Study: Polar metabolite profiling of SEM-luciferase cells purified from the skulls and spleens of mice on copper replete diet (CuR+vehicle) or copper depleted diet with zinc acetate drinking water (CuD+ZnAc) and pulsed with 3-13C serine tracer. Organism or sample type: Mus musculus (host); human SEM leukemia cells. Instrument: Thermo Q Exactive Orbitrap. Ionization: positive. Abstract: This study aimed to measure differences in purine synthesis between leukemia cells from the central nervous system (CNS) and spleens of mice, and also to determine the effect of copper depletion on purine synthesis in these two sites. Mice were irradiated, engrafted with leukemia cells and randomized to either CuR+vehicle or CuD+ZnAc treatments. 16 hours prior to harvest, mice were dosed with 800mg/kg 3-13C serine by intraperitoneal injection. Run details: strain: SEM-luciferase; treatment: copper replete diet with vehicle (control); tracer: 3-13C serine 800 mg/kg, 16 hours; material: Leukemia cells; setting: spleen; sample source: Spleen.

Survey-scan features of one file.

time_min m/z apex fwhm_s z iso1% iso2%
4.48 533.354 2.3e5 112 - - -
4.48 543.998 2.3e5 37 - - -
4.48 791.937 2.2e5 13 - - -
4.48 290.259 2.2e5 29 - - -
4.48 75.055 2.0e5 25 - - -
4.48 366.986 2.0e5 14 - - -
4.48 350.994 2.0e5 32 - - -
4.48 413.119 1.9e5 7 - - -
4.48 230.170 1.8e5 36 - - -
4.48 135.101 1.8e5 23 - - -
4.48 158.164 1.8e5 16 - - -
4.48 696.404 1.8e5 28 - - -
4.48 72.080 1.6e5 8 - - -
4.48 496.908 1.6e5 7 - - -
4.48 343.279 1.5e5 13 - - -
4.48 792.523 1.3e5 46 - - -
4.48 87.510 1.3e5 7 - - -
4.50 76.075 7.6e5 16 - - -
4.50 195.122 6.7e5 50 - - -
4.50 283.029 5.2e5 26 - - -
4.50 145.049 4.6e5 25 - - -
4.50 168.011 3.7e5 23 - - -
4.50 140.081 3.4e5 7 - - -
4.50 223.031 2.8e5 8 - - -
4.50 319.007 2.8e5 29 - - -
4.50 225.066 2.8e5 8 - - -
4.50 614.450 2.3e5 50 - - -
4.50 431.359 2.2e5 62 - - -
4.50 692.372 2.2e5 11 - - -
4.50 381.152 2.0e5 29 - - -
4.50 155.081 1.8e5 33 - - -
4.50 266.081 1.8e5 17 - - -
4.50 757.525 1.6e5 10 - - -
4.50 242.207 1.6e5 15 - - -
4.50 400.320 1.5e5 14 - - -
4.50 190.107 1.5e5 15 - - -
4.50 159.076 1.3e5 9 - - -
4.52 118.080 9.5e5 10 - - -
4.52 152.056 7.1e5 15 - - -
4.52 90.546 3.8e5 42 - - -
